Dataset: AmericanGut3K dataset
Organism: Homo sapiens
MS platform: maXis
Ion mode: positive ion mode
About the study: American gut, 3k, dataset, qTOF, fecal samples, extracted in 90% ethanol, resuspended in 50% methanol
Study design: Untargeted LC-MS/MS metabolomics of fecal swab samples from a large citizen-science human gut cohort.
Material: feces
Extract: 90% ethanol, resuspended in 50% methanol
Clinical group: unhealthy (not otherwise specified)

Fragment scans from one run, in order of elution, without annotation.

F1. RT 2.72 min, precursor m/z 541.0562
116.024 4
156.010 43
157.010 2
271.030 100
272.034 13
273.031 12
274.034 2

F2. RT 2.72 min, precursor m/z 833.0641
293.012 100
294.016 13
295.007 8
311.025 5
563.038 13
564.035 4

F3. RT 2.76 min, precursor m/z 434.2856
89.059 36
133.085 39
134.088 3
177.111 21
221.137 7
265.162 3
327.200 4
371.227 4
415.253 100
416.257 22
417.256 4
432.280 30

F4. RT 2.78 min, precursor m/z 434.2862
89.058 34
90.062 2
133.085 40
177.111 20
221.136 7
265.163 3
327.200 4
371.228 3
415.253 100
416.257 21
417.259 5
432.280 33
434.286 2

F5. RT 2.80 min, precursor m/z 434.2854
89.058 31
133.084 33
134.088 2
177.111 20
221.138 5
327.203 2
371.233 3
415.252 100
416.256 24
417.258 4
432.280 30
434.287 2

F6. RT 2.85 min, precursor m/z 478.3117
89.059 30
133.085 36
177.111 21
221.138 8
265.163 4
309.190 3
371.227 3
415.252 4
459.279 100
460.283 23
461.286 5
476.306 57
478.311 4

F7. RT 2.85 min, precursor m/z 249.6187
118.895 5
126.049 8
139.051 27
145.016 35
148.056 8
161.063 36
175.033 8
181.036 17
183.077 28
189.039 14
196.085 14
205.091 63
207.052 45
225.061 14
227.105 100
228.072 6
233.068 47
245.155 8

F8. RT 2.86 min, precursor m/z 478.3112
87.043 3
89.059 36
133.085 41
134.088 2
177.111 22
221.137 7
265.164 4
309.189 2
371.228 3
415.253 3
459.279 100
460.283 24
461.284 6
476.306 56
478.312 3

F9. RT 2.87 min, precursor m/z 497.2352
249.125 3
255.113 2
437.233 15
495.241 100
497.235 72

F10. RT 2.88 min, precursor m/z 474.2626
89.059 48
103.038 5
131.067 2
133.084 41
177.111 17
221.138 7
265.164 3
415.257 4
459.280 100
460.281 14

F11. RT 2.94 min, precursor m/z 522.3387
87.043 3
89.059 47
90.062 2
131.069 3
133.085 44
134.089 3
177.111 20
221.137 7
265.163 3
309.188 2
415.251 3
459.281 3
503.306 100
504.309 24
505.309 5
520.332 93
522.339 5

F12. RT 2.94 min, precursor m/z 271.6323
139.050 7
145.015 31
152.064 9
156.009 7
161.065 20
163.024 9
183.077 9
189.042 33
196.086 11
205.090 16
207.051 40
218.100 13
227.106 41
233.068 44
234.076 6
249.117 100
250.118 7
251.078 29

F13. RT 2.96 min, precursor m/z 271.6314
108.046 9
145.014 13
152.061 12
161.064 34
183.079 18
189.044 27
190.048 9
193.070 9
196.085 18
205.091 12
207.053 16
225.067 8
227.102 41
233.068 17
240.112 17
241.121 8
249.117 100
251.077 25

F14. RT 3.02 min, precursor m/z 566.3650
87.042 4
89.059 35
131.068 2
133.085 38
134.090 2
177.111 15
221.138 4
265.165 3
309.187 3
547.332 67
548.334 15
549.336 4
564.359 100
566.366 6

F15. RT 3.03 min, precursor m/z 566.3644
89.058 25
133.085 27
177.111 13
221.137 4
265.162 2
309.189 2
547.332 65
548.336 17
549.337 4
564.359 100
566.366 6

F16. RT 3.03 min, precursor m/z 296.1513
115.040 4
129.048 5
133.082 6
142.032 4
145.018 5
171.085 6
176.103 5
185.074 5
195.046 5
215.019 7
241.847 6
251.079 5
252.082 4
272.127 8
273.137 5
292.999 4
294.145 52
296.151 100

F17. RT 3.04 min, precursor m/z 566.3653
89.059 21
133.085 24
177.111 11
221.138 4
265.163 3
547.332 64
548.335 17
549.340 4
564.359 100
566.365 7

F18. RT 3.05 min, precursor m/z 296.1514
89.059 5
128.992 7
131.000 7
143.031 8
164.073 8
166.088 6
177.085 8
193.091 6
198.094 8
220.025 9
228.107 7
250.086 6
251.106 7
265.023 5
294.059 13
294.104 9
294.140 22
296.153 100

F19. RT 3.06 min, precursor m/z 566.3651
87.043 3
89.059 33
131.071 2
133.084 33
177.111 13
221.137 7
265.162 2
547.333 70
548.333 16
549.338 5
564.359 100
566.367 8

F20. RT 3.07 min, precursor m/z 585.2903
525.289 11
526.290 5
583.294 100
585.291 18

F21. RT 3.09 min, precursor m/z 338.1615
89.059 7
90.061 6
122.068 10
129.058 6
133.085 8
148.098 9
148.896 5
182.081 4
186.084 6
195.061 6
201.165 5
209.076 5
260.030 6
261.073 6
281.233 7
286.151 8
335.153 8
338.162 100

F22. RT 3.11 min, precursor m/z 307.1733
87.041 10
89.059 39
90.061 12
123.078 9
127.073 10
131.062 16
133.085 100
144.078 26
152.024 9
161.009 9
166.089 10
169.006 9
177.112 16
188.099 43
194.067 9
198.031 26
253.220 9
305.155 10

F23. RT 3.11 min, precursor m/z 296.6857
80.054 18
89.058 97
90.063 8
102.067 46
111.072 9
117.089 6
124.079 18
133.085 100
134.090 6
142.092 8
146.092 4
151.100 4
155.094 10
168.105 7
177.108 25
195.129 5
221.143 5
291.092 5

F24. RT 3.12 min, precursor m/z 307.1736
89.060 100
90.062 13
117.054 12
133.083 84
142.076 16
158.092 20
159.113 12
166.088 19
168.105 12
169.006 14
177.112 47
193.067 12
201.077 14
221.133 41
238.085 14
245.049 12
268.002 18
305.152 26

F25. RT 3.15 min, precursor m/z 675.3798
82.918 6
89.060 20
99.042 7
125.062 12
131.067 5
133.085 44
155.069 15
175.097 7
177.111 16
199.095 6
217.105 7
243.124 6
251.082 6
287.148 7
349.178 6
525.274 6
673.423 6
675.384 100

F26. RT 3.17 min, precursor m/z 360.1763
89.057 6
100.047 4
129.052 9
133.080 7
166.090 4
180.045 4
219.054 7
221.066 12
230.109 4
238.085 4
261.104 47
262.107 4
288.692 4
318.159 32
349.176 4
358.145 4
358.181 8
360.177 100

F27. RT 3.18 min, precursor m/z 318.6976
80.054 17
87.042 4
89.059 100
102.066 15
124.080 21
133.085 82
134.087 4
146.093 6
155.098 25
177.111 39
178.118 4
199.124 9
221.137 8
241.095 10
256.096 6
283.107 9
301.117 10
302.107 6

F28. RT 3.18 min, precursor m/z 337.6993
89.059 100
90.064 9
133.085 53
144.075 38
166.089 15
177.110 22
188.102 28
189.042 17
207.053 13
210.116 11
232.126 16
233.067 17
251.078 15
277.092 9
315.160 27
315.658 10
321.123 12
329.189 25

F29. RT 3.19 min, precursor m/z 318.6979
80.055 14
87.046 6
89.059 85
102.067 17
111.069 5
124.080 23
131.072 6
133.085 100
155.098 24
177.111 48
190.117 6
199.125 9
229.096 5
241.099 15
265.162 5
283.107 11
301.119 15
317.189 6

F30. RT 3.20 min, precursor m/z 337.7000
89.059 100
131.072 15
133.085 14
134.091 14
144.077 31
145.021 17
166.090 63
174.071 12
188.102 24
189.045 19
196.083 12
207.054 20
210.116 26
233.074 14
240.113 22
251.081 19
277.098 12
315.154 58

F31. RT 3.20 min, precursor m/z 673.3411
613.343 12
614.296 2
671.345 100
673.340 43

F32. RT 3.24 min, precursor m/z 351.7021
89.059 100
90.061 13
122.065 7
133.085 78
135.099 4
144.077 63
146.039 3
166.088 47
175.097 4
177.110 30
188.104 35
210.122 9
221.137 9
239.146 4
254.141 5
261.118 4
283.174 7
327.197 5

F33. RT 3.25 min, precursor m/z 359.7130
89.059 100
90.062 11
133.084 67
144.077 65
166.090 85
173.077 11
177.111 33
188.102 33
210.114 30
221.135 9
232.129 21
233.069 10
251.078 10
254.140 15
261.103 9
340.712 9
351.200 53
351.702 28

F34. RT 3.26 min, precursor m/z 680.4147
87.041 14
89.058 67
131.067 15
133.085 100
134.087 5
177.111 40
178.111 10
222.136 5
265.160 6
309.194 7
327.198 6
441.273 7
459.279 5
485.291 4
521.162 5
591.348 5
635.379 7
680.425 29

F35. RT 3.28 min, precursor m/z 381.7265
89.059 100
99.042 7
111.042 10
133.085 81
144.075 34
155.095 13
166.090 59
175.096 9
177.111 41
188.102 48
210.115 33
232.127 14
233.069 8
254.145 10
362.217 8
362.724 8
373.214 46
373.714 15

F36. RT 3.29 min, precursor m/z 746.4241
743.389 2
743.476 2
746.423 100

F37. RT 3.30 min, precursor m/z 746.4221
743.410 2
746.423 100

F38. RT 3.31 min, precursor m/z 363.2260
80.053 15
87.042 5
89.058 100
90.061 7
102.068 15
111.072 6
124.079 15
131.072 3
133.084 86
134.089 5
146.095 6
155.100 26
177.110 30
178.116 5
199.127 9
221.133 8
261.102 13
318.157 6

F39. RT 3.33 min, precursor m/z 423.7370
89.059 98
111.044 21
133.085 100
175.097 25
177.111 36
230.114 24
241.136 29
252.130 24
274.134 21
296.155 20
305.159 41
318.163 21
375.200 30
393.212 26
404.225 19
404.736 25
415.228 78
419.233 26

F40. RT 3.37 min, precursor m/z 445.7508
89.058 72
111.044 18
133.087 67
151.093 13
177.110 30
230.113 17
252.124 18
274.133 26
296.152 28
307.174 13
349.184 18
393.212 27
426.247 23
426.753 17
435.262 18
437.196 18
437.237 100
437.741 29

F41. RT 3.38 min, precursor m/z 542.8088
89.059 43
133.085 84
155.068 14
177.111 44
186.091 13
199.092 24
207.055 14
243.123 15
261.126 31
305.163 14
349.180 15
350.191 20
393.212 26
437.243 16
523.300 35
523.806 41
534.295 100
534.797 73

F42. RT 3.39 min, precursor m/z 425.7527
87.041 13
89.058 93
133.085 100
134.088 10
144.076 21
155.098 12
166.090 44
177.111 35
188.102 35
210.116 27
221.138 17
232.130 12
254.145 14
298.169 8
406.247 13
406.752 11
417.239 48
417.742 20

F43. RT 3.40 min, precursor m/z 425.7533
80.055 9
89.058 89
133.085 100
144.075 37
166.089 51
177.112 45
188.102 46
210.114 24
221.140 16
232.129 22
251.079 9
254.143 19
263.148 8
265.164 8
276.154 8
406.251 19
417.240 53
417.743 23

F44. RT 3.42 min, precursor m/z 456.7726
89.058 100
90.062 16
99.046 28
122.064 15
133.084 54
177.111 30
219.120 15
240.130 17
263.151 21
285.157 28
299.138 13
351.196 14
375.197 13
391.190 22
435.225 15
448.259 24
448.757 14
456.775 15

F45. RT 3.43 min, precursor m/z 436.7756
80.054 5
89.059 60
102.067 5
111.072 5
133.084 100
134.089 8
144.077 13
155.099 9
166.090 13
177.112 47
188.101 11
199.124 15
221.137 19
243.152 16
265.165 6
428.265 14
428.769 7
435.218 16

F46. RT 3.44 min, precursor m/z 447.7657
89.059 100
133.085 89
144.074 37
166.088 52
177.111 61
178.116 11
188.102 41
199.124 22
210.115 26
221.137 23
232.128 25
243.147 9
254.142 25
276.157 15
428.261 20
436.769 16
439.253 49
439.753 32

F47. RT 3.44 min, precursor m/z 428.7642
80.053 14
87.041 4
89.059 100
102.065 15
124.080 23
131.068 5
133.085 96
134.089 5
146.095 5
155.097 27
175.094 7
177.112 56
178.112 4
199.125 12
221.136 16
243.151 5
265.162 4
327.205 3

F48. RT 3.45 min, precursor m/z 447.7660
89.058 100
133.085 86
144.075 26
155.099 11
166.089 24
177.111 40
188.104 27
210.116 24
221.138 18
232.126 13
254.140 9
265.165 9
276.160 7
428.263 11
436.774 9
437.281 8
439.251 45
439.760 21

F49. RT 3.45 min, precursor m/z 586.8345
87.041 11
89.058 42
133.085 100
177.110 28
243.119 11
261.131 12
349.181 13
393.212 19
437.236 15
481.261 10
534.301 13
567.329 28
567.830 19
575.852 15
576.348 16
578.319 73
578.825 67
579.334 25

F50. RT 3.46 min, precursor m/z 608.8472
89.059 60
133.084 59
177.110 22
217.105 10
239.145 9
305.156 12
331.176 10
349.183 10
437.232 9
589.342 23
589.840 21
597.858 31
598.354 22
598.862 13
600.337 100
600.838 61
601.343 22
606.367 8

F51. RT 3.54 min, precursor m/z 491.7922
89.059 100
133.085 88
144.077 33
166.089 21
177.109 64
188.102 28
193.046 27
210.116 22
221.141 19
232.130 34
243.150 10
254.140 33
472.292 15
475.218 12
480.802 24
481.296 18
483.281 67
483.779 20

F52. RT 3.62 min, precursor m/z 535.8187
89.059 80
133.084 59
144.079 15
149.023 16
166.090 16
177.111 44
188.101 21
193.049 100
210.115 17
221.137 19
232.132 18
516.324 15
519.243 33
524.830 16
525.329 24
527.305 62
527.808 39
535.819 60

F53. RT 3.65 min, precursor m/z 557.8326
89.059 59
133.084 96
144.075 12
166.089 12
177.112 50
199.124 13
210.115 28
221.136 28
232.126 15
254.140 24
265.164 12
276.157 19
546.846 33
547.340 25
549.319 82
549.819 46
555.856 15
557.831 100

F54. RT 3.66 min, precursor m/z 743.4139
87.042 7
89.059 23
133.085 21
177.110 7
305.157 4
349.181 5
393.208 6
437.236 4
481.263 8
525.288 7
732.415 25
732.916 29
733.418 12
733.918 5
740.396 25
740.925 47
741.427 28
743.408 100

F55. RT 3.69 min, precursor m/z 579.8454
89.058 77
133.084 100
149.021 14
177.110 42
188.103 25
193.047 50
219.120 10
221.139 12
254.142 18
274.183 12
563.273 23
568.858 23
569.358 23
571.332 37
571.833 26
577.369 17
577.874 13
579.844 59

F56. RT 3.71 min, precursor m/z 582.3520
80.054 12
89.059 63
102.069 11
124.080 22
133.084 100
155.097 20
177.111 66
193.049 25
199.123 35
210.114 9
221.137 28
243.152 37
265.164 16
563.268 10
571.328 9
579.322 9
579.852 24
580.353 21

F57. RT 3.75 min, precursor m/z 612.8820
89.058 100
131.067 8
133.084 92
144.077 14
177.109 39
188.100 9
210.111 9
221.140 21
232.127 11
243.150 19
265.164 12
276.156 10
419.229 7
604.868 14
609.334 7
610.327 6
611.325 36
612.887 17

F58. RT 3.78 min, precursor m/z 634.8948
89.059 63
103.033 11
117.088 11
131.071 13
133.086 100
155.099 13
166.091 12
177.113 29
188.103 16
199.124 12
210.115 19
221.137 24
232.128 18
317.704 15
459.280 11
538.252 11
633.337 36
634.893 22

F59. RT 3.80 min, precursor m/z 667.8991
89.058 50
133.085 59
144.075 10
177.112 39
193.047 40
194.054 8
221.138 8
237.073 10
651.315 14
656.911 23
657.411 18
657.906 10
659.389 28
659.881 15
660.384 8
665.422 40
665.920 36
667.901 100

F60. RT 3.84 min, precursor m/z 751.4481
87.041 15
89.059 76
131.069 8
133.084 100
134.087 9
177.111 20
195.120 11
221.136 14
283.173 36
305.155 9
327.204 13
371.231 22
393.208 11
415.245 8
437.245 23
459.281 10
503.306 13
749.767 7

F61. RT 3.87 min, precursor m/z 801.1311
89.058 65
133.084 100
177.112 18
201.110 15
221.138 22
261.131 15
283.175 21
305.156 25
349.179 17
371.223 22
394.216 16
459.282 20
481.264 28
482.259 20
525.294 35
569.312 27
795.449 19
799.443 21

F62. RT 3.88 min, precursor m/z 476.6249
80.054 25
87.041 10
89.059 66
102.067 36
124.078 31
131.069 9
133.085 100
144.072 6
146.094 14
155.098 28
164.104 9
175.093 6
177.110 52
188.101 6
199.126 22
221.135 23
243.156 10
265.165 13

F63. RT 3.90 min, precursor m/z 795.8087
87.041 36
89.059 99
133.084 100
175.092 14
177.112 29
193.048 16
221.136 21
265.164 25
283.181 14
309.193 23
328.208 16
371.224 21
393.206 17
415.270 16
437.233 18
459.277 31
503.303 19
525.294 20

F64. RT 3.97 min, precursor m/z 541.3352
80.054 9
89.059 73
102.065 9
124.078 21
133.085 100
134.088 13
144.076 11
166.087 19
167.094 11
177.110 70
188.103 40
190.122 10
195.089 8
199.121 19
221.136 35
232.126 12
276.156 13
535.986 9

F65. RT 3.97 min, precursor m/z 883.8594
87.041 19
89.058 100
133.085 81
134.087 20
175.098 19
177.111 69
221.138 57
239.152 21
265.160 14
327.202 20
353.217 14
371.221 22
397.241 21
415.256 21
459.277 35
547.331 19
657.368 23
881.467 17

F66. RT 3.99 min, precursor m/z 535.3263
80.053 20
87.047 9
89.059 100
99.043 8
102.066 11
103.039 10
124.081 22
131.066 13
133.085 88
155.098 30
177.111 96
199.124 23
221.140 13
243.155 8
263.152 8
412.085 8
498.278 10
516.284 11

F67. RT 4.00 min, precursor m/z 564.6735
80.054 11
89.059 85
102.068 13
124.081 12
131.068 9
133.085 86
146.093 11
155.098 48
166.090 20
166.205 8
175.099 9
177.113 100
178.117 12
188.107 9
199.128 24
221.138 27
243.146 11
265.157 9

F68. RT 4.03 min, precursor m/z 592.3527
89.059 80
90.062 18
117.089 21
124.082 31
133.084 100
166.089 16
177.112 61
188.102 27
210.116 22
221.139 66
232.133 17
276.156 18
280.162 15
337.253 16
397.226 18
524.666 16
558.391 15
590.067 16

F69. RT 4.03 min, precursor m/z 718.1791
87.040 14
89.058 100
124.082 14
133.086 76
175.093 13
177.112 42
299.128 12
341.224 14
371.222 28
394.211 13
437.237 21
438.240 15
459.288 19
525.285 24
601.964 14
613.344 14
670.670 16
701.391 13

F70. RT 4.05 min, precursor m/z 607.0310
87.041 12
89.058 45
111.073 13
113.059 13
117.089 13
131.069 20
133.084 100
155.097 25
166.087 12
177.110 44
188.105 24
199.124 33
221.148 18
232.133 13
243.151 27
274.183 13
298.171 14
394.211 13

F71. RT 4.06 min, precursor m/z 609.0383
89.058 43
102.068 21
124.079 14
133.085 100
144.076 15
146.095 21
155.098 20
166.091 33
177.112 72
199.126 10
232.131 11
243.150 10
265.161 31
313.157 10
320.175 12
394.118 13
606.332 13
607.031 11

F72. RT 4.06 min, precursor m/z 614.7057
89.059 67
107.071 13
133.085 100
146.094 28
155.101 28
166.094 33
177.111 41
188.109 17
199.123 23
221.136 22
225.151 13
232.128 14
243.149 14
256.263 13
265.171 17
285.773 13
309.199 15
614.707 17

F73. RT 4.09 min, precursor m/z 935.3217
89.058 14
133.080 24
144.082 11
267.100 10
297.124 17
299.135 10
397.155 9
434.509 9
455.145 21
473.157 18
617.523 10
663.180 10
741.270 14
759.280 11
890.323 10
917.330 19
918.311 13
935.320 100

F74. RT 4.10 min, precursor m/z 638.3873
89.059 100
90.061 17
102.066 33
113.056 16
133.084 100
146.093 38
155.097 42
168.106 18
175.093 24
177.112 97
199.127 47
210.117 17
221.138 58
235.813 24
243.146 31
265.162 33
319.332 16
635.065 24
